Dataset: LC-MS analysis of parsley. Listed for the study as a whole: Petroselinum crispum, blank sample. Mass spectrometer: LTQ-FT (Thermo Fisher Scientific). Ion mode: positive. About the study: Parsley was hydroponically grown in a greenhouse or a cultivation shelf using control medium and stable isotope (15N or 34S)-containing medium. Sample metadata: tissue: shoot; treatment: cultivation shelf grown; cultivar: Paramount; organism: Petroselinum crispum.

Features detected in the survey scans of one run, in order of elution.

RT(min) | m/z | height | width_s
59.19 | 1175.325 | 2.7e4 | 24
59.26 | 395.097 | 2.1e5 | 32
59.26 | 801.260 | 1.6e5 | 17
59.26 | 413.107 | 8.3e4 | 37
59.26 | 654.090 | 8.1e4 | 32
59.26 | 436.124 | 7.1e4 | 32
59.26 | 597.099 | 6.3e4 | 32
59.26 | 311.221 | 4.2e4 | 21
59.26 | 581.126 | 3.8e4 | 28
59.26 | 346.258 | 3.1e4 | 24
59.26 | 967.427 | 2.4e4 | 28
59.33 | 983.317 | 1.5e5 | 16
59.33 | 961.360 | 3.3e4 | 28
59.33 | 293.210 | 3.3e4 | 19
59.33 | 959.690 | 2.2e4 | 34
59.39 | 799.246 | 4.9e4 | 19
59.39 | 673.212 | 2.6e4 | 37
59.46 | 648.293 | 8.0e4 | 15
59.46 | 979.379 | 4.3e4 | 15
59.52 | 258.152 | 4.7e4 | 30
59.52 | 843.273 | 3.8e4 | 26
59.52 | 456.213 | 3.1e4 | 10
59.52 | 1124.109 | 2.4e4 | 34
59.57 | 767.236 | 6.1e4 | 30
59.69 | 1117.279 | 1.1e5 | 66
59.69 | 933.335 | 5.4e4 | 22
59.77 | 953.235 | 4.6e4 | 59
59.89 | 703.184 | 2.5e4 | 42
59.89 | 988.781 | 2.4e4 | 35
59.89 | 845.288 | 2.4e4 | 20
59.96 | 765.223 | 4.0e4 | 29
60.10 | 614.280 | 1.3e5 | 27
60.10 | 699.209 | 1.3e5 | 22
60.10 | 562.953 | 3.9e4 | 194
60.10 | 676.328 | 3.5e4 | 17
60.10 | 516.973 | 3.3e4 | 203
60.10 | 774.366 | 3.0e4 | 27
60.10 | 959.676 | 3.0e4 | 106
60.10 | 612.645 | 3.0e4 | 73
60.10 | 988.534 | 2.7e4 | 63
60.10 | 1120.602 | 2.7e4 | 34
60.10 | 563.834 | 2.5e4 | 210
60.10 | 613.686 | 2.3e4 | 37
60.17 | 667.273 | 2.2e5 | 27
60.17 | 661.287 | 2.1e5 | 31
60.17 | 1289.581 | 1.9e5 | 17
60.17 | 522.223 | 8.1e4 | 17
60.17 | 1311.552 | 8.1e4 | 17
60.17 | 663.322 | 8.0e4 | 23
60.17 | 690.350 | 5.8e4 | 22
60.17 | 964.826 | 4.4e4 | 114
60.17 | 967.421 | 4.0e4 | 48
60.17 | 562.072 | 3.3e4 | 93
60.17 | 693.275 | 2.8e4 | 31
60.25 | 750.208 | 3.9e4 | 26
60.25 | 677.287 | 3.3e4 | 53
60.25 | 988.797 | 3.1e4 | 18
60.32 | 801.261 | 1.4e5 | 23
60.40 | 629.260 | 1.2e5 | 19
60.40 | 445.242 | 2.5e4 | 15
60.57 | 749.229 | 6.7e4 | 32
60.57 | 843.098 | 3.1e4 | 42
60.65 | 387.201 | 5.1e4 | 23
60.65 | 963.385 | 4.9e4 | 41
60.65 | 500.158 | 4.0e4 | 18
60.65 | 422.238 | 3.0e4 | 18
60.72 | 1116.607 | 2.3e4 | 47
60.72 | 867.232 | 2.3e4 | 117
60.79 | 988.537 | 3.8e4 | 163
60.79 | 1116.381 | 3.0e4 | 50
60.84 | 988.288 | 3.1e4 | 135
60.92 | 1037.349 | 1.2e5 | 18
60.92 | 1116.122 | 3.7e4 | 60
60.92 | 610.305 | 2.6e4 | 38
61.01 | 935.352 | 2.2e5 | 26
61.01 | 761.229 | 2.7e4 | 26
61.09 | 988.785 | 3.5e4 | 130
61.35 | 439.356 | 3.4e4 | 29
61.41 | 793.384 | 1.5e5 | 16
61.41 | 811.395 | 1.0e5 | 16
61.41 | 828.420 | 8.1e4 | 16
61.41 | 633.398 | 2.4e4 | 33
61.45 | 542.258 | 3.5e4 | 12
61.45 | 489.212 | 3.3e4 | 12
61.45 | 258.152 | 3.0e4 | 38
61.60 | 1120.613 | 2.8e4 | 74
61.60 | 989.029 | 2.4e4 | 20
61.66 | 935.354 | 7.3e4 | 25
61.66 | 965.362 | 2.6e4 | 17
61.77 | 348.274 | 3.8e4 | 36
61.77 | 313.237 | 3.1e4 | 45
61.83 | 295.227 | 3.4e4 | 49
61.83 | 661.487 | 3.1e4 | 18
61.96 | 565.218 | 4.5e4 | 21
62.09 | 918.712 | 6.3e4 | 98
62.17 | 919.511 | 2.8e4 | 42
62.23 | 890.500 | 4.8e4 | 80
62.23 | 659.273 | 4.2e4 | 23
62.23 | 843.098 | 3.3e4 | 76
62.23 | 675.267 | 2.9e4 | 23
62.28 | 919.314 | 4.7e4 | 102
62.28 | 747.092 | 2.5e4 | 84
62.35 | 918.913 | 6.7e4 | 92
62.35 | 244.190 | 3.4e4 | 18
62.35 | 562.953 | 2.9e4 | 259
62.35 | 897.493 | 2.5e4 | 38
62.44 | 889.898 | 1.4e5 | 73
62.44 | 890.098 | 1.2e5 | 66
62.44 | 962.246 | 3.1e4 | 118
62.44 | 900.482 | 3.0e4 | 82
62.52 | 889.698 | 1.0e5 | 73
62.52 | 890.297 | 8.3e4 | 73
62.52 | 900.682 | 4.2e4 | 73
62.52 | 889.499 | 3.3e4 | 87
62.52 | 959.675 | 2.3e4 | 82
62.67 | 919.113 | 8.0e4 | 107
62.67 | 901.082 | 2.6e4 | 45
62.75 | 1113.367 | 6.4e4 | 87
62.75 | 964.823 | 3.5e4 | 73
62.75 | 677.022 | 2.7e4 | 232
62.75 | 561.196 | 2.5e4 | 224
62.81 | 900.881 | 3.3e4 | 91
62.87 | 271.060 | 6.3e4 | 30
62.87 | 897.680 | 2.7e4 | 56
62.87 | 919.518 | 2.7e4 | 45
62.87 | 919.712 | 2.3e4 | 45
62.87 | 1116.123 | 2.2e4 | 61
62.95 | 763.244 | 5.5e4 | 31
63.03 | 1034.509 | 1.7e5 | 30
63.03 | 750.208 | 2.7e4 | 74
63.03 | 775.244 | 2.5e4 | 26
63.19 | 562.071 | 2.4e4 | 30
63.24 | 967.413 | 2.9e4 | 33
63.31 | 565.217 | 4.4e4 | 14
63.43 | 661.288 | 6.6e4 | 22
63.43 | 677.282 | 6.3e4 | 25
63.43 | 659.269 | 5.3e4 | 25
63.43 | 198.185 | 3.8e4 | 164
63.43 | 675.267 | 3.1e4 | 25
63.54 | 1326.064 | 1.4e5 | 59
63.54 | 994.788 | 8.6e4 | 73
63.54 | 996.033 | 4.6e4 | 69
63.54 | 918.511 | 2.3e4 | 29
63.60 | 995.037 | 1.2e5 | 62
63.60 | 994.537 | 4.0e4 | 64
63.60 | 691.260 | 3.7e4 | 17
63.60 | 1120.608 | 2.7e4 | 38
63.67 | 889.690 | 4.0e4 | 23
63.71 | 705.182 | 5.0e4 | 23
63.92 | 365.195 | 8.5e4 | 25
63.92 | 347.185 | 2.5e4 | 20
63.98 | 1004.500 | 2.0e5 | 31
64.13 | 964.830 | 2.7e4 | 74
64.22 | 1148.147 | 1.2e5 | 43
64.53 | 517.719 | 2.9e4 | 27
64.60 | 562.074 | 2.2e4 | 109
64.67 | 1327.055 | 4.6e4 | 30
64.67 | 962.247 | 3.0e4 | 107
64.74 | 705.179 | 5.2e4 | 45
64.78 | 1148.888 | 6.3e4 | 22
65.03 | 666.369 | 2.2e5 | 20
65.03 | 487.289 | 7.2e4 | 20
65.03 | 325.237 | 4.5e4 | 26
65.11 | 811.244 | 1.8e5 | 18
65.11 | 631.331 | 1.3e5 | 20
65.11 | 687.297 | 7.7e4 | 20
65.11 | 671.325 | 6.8e4 | 20
65.11 | 469.279 | 5.8e4 | 20
65.11 | 750.206 | 2.3e4 | 60
65.27 | 536.267 | 1.9e5 | 30
65.27 | 659.271 | 1.8e5 | 25
65.27 | 1002.482 | 8.7e4 | 30
65.27 | 675.267 | 2.5e4 | 60
65.37 | 1120.628 | 2.4e4 | 57
65.37 | 1124.111 | 2.2e4 | 52
65.47 | 1148.146 | 4.7e4 | 56
65.53 | 614.295 | 3.6e4 | 26
65.61 | 343.295 | 1.4e5 | 20
65.61 | 240.232 | 2.8e4 | 16
66.05 | 974.488 | 1.4e5 | 28
66.21 | 1016.499 | 1.9e5 | 32
66.21 | 1018.502 | 4.2e4 | 24
66.21 | 811.239 | 3.2e4 | 16
66.21 | 1034.500 | 3.0e4 | 21
66.33 | 649.342 | 7.9e4 | 19
66.40 | 329.231 | 2.9e4 | 25
66.40 | 1122.352 | 2.5e4 | 17
66.40 | 481.134 | 2.4e4 | 41
66.50 | 1300.730 | 6.2e4 | 22
66.50 | 516.973 | 2.7e4 | 271
66.50 | 681.157 | 2.5e4 | 51
66.55 | 975.793 | 5.3e4 | 14
66.55 | 975.540 | 4.7e4 | 13
66.55 | 967.418 | 3.4e4 | 35
66.62 | 769.400 | 3.8e4 | 47
66.62 | 750.204 | 3.5e4 | 45
66.62 | 267.552 | 2.8e4 | 23
66.69 | 1017.091 | 3.1e4 | 24
66.69 | 612.646 | 2.9e4 | 197
66.69 | 518.836 | 2.2e4 | 40
